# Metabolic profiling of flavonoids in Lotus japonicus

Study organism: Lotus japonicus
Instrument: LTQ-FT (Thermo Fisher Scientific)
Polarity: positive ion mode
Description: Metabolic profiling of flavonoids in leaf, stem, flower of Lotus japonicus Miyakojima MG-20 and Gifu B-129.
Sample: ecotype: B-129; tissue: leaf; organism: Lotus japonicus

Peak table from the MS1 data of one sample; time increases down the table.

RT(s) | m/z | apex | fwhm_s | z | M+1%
17 | 249.1671 | 3.5e3 | 34 | - | -
21 | 272.1914 | 8.5e3 | 38 | - | -
29 | 391.2844 | 1.1e4 | 92 | - | -
29 | 229.1423 | 6.5e3 | 49 | - | -
48 | 249.1965 | 2.7e3 | 23 | - | -
56 | 322.2951 | 8.6e3 | 69 | - | -
59 | 272.1912 | 7.3e3 | 27 | - | -
59 | 249.2002 | 3.2e3 | 27 | - | -
67 | 207.1590 | 1.5e4 | 27 | - | -
67 | 224.1857 | 1.3e4 | 75 | - | -
67 | 267.2335 | 4.4e3 | 57 | - | -
82 | 249.2473 | 3.6e3 | 31 | - | -
90 | 295.2672 | 7.7e3 | 43 | - | -
94 | 207.1591 | 8.6e3 | 19 | - | -
94 | 378.0346 | 7.9e3 | 42 | - | -
94 | 249.1738 | 2.4e3 | 31 | - | -
102 | 250.2094 | 2.0e4 | 43 | - | -
114 | 272.1913 | 7.1e3 | 43 | - | -
117 | 405.2078 | 4.3e3 | 59 | - | -
121 | 224.1856 | 1.7e4 | 95 | - | -
121 | 207.1591 | 1.0e4 | 28 | - | -
129 | 267.2359 | 1.3e4 | 47 | - | -
137 | 250.2092 | 1.9e4 | 20 | - | -
137 | 322.2952 | 8.3e3 | 150 | - | -
137 | 223.4724 | 6.3e3 | 40 | - | -
137 | 250.2015 | 2.9e3 | 32 | - | -
141 | 391.2843 | 1.3e4 | 114 | - | -
153 | 811.3962 | 4.1e3 | 56 | - | -
165 | 811.9196 | 1.2e4 | 116 | - | -
165 | 405.4579 | 4.6e3 | 118 | - | -
173 | 271.1879 | 2.9e4 | 37 | - | -
185 | 207.1591 | 1.2e4 | 67 | - | -
185 | 405.2080 | 9.1e3 | 91 | - | -
185 | 235.1802 | 6.8e3 | 28 | - | -
185 | 295.2671 | 5.6e3 | 52 | - | -
194 | 267.2359 | 1.4e4 | 68 | - | -
194 | 249.2208 | 3.5e3 | 60 | - | -
205 | 559.3606 | 5.2e3 | 54 | - | -
209 | 380.0321 | 8.1e3 | 51 | - | -
209 | 810.3592 | 2.5e3 | 28 | - | -
212 | 561.8324 | 1.0e4 | 71 | - | -
212 | 1147.7575 | 9.8e3 | 101 | - | -
216 | 294.2639 | 2.6e4 | 59 | - | -
216 | 224.1856 | 1.3e4 | 59 | - | -
216 | 815.9925 | 6.2e3 | 31 | - | -
216 | 304.6381 | 5.9e3 | 93 | - | -
221 | 380.0322 | 1.0e4 | 40 | - | -
221 | 304.6426 | 6.7e3 | 90 | - | -
221 | 1123.6054 | 6.5e3 | 77 | - | -
224 | 250.2093 | 1.9e4 | 23 | - | -
224 | 405.4596 | 5.8e3 | 58 | - | -
228 | 818.9818 | 9.6e3 | 60 | - | -
228 | 812.9907 | 6.4e3 | 39 | - | -
228 | 550.8653 | 2.9e3 | 35 | - | -
232 | 814.9879 | 1.6e4 | 56 | - | -
232 | 1146.7543 | 1.3e4 | 101 | - | -
232 | 1119.6829 | 5.7e3 | 31 | - | -
236 | 816.9852 | 1.5e4 | 83 | - | -
236 | 610.2699 | 6.2e3 | 38 | - | -
236 | 559.3615 | 5.3e3 | 53 | - | -
248 | 250.2094 | 1.5e4 | 55 | - | -
248 | 550.8403 | 5.4e3 | 55 | - | -
248 | 1124.6080 | 4.8e3 | 65 | - | -
252 | 652.4599 | 1.1e4 | 25 | - | -
252 | 304.6409 | 1.1e4 | 75 | 2 | 32
252 | 611.2877 | 8.3e3 | 58 | - | -
252 | 203.2231 | 8.1e3 | 26 | - | -
252 | 249.2011 | 2.9e3 | 25 | - | -
256 | 294.2639 | 2.3e4 | 51 | - | -
256 | 1118.6793 | 7.2e3 | 94 | - | -
256 | 1101.6278 | 3.1e3 | 33 | - | -
261 | 207.1591 | 9.7e3 | 22 | - | -
265 | 391.2845 | 9.0e3 | 46 | - | -
270 | 551.3518 | 2.5e4 | 85 | - | -
270 | 378.0289 | 7.5e3 | 30 | - | -
274 | 1101.6542 | 1.8e4 | 82 | 1 | 68
274 | 380.0324 | 1.5e4 | 35 | - | -
274 | 550.8491 | 1.5e4 | 85 | 1 | 51
274 | 561.8325 | 1.4e4 | 58 | - | -
274 | 623.9311 | 1.1e4 | 17 | - | -
274 | 550.8418 | 7.3e3 | 22 | 2 | 71
274 | 610.2713 | 4.8e3 | 48 | - | -
274 | 374.5654 | 4.2e3 | 34 | - | -
278 | 235.1804 | 1.4e4 | 82 | - | -
291 | 317.1805 | 1.3e4 | 23 | - | -
295 | 257.9770 | 3.1e4 | 30 | - | -
295 | 273.9543 | 1.3e4 | 20 | - | -
295 | 208.0384 | 8.3e3 | 16 | - | -
299 | 208.0394 | 1.8e4 | 26 | - | -
302 | 562.3364 | 2.0e4 | 27 | - | -
310 | 609.2683 | 1.8e4 | 123 | - | -
317 | 213.0169 | 1.5e4 | 41 | - | -
321 | 208.0392 | 3.0e4 | 14 | - | -
321 | 265.0155 | 2.3e4 | 37 | - | -
335 | 288.1651 | 2.8e4 | 11 | - | -
339 | 289.1598 | 1.2e4 | 18 | - | -
339 | 1143.6597 | 1.1e4 | 29 | - | -
346 | 288.1655 | 1.8e4 | 15 | - | -
353 | 249.2057 | 3.0e4 | 22 | - | -
353 | 569.8191 | 2.3e4 | 29 | 2 | 76
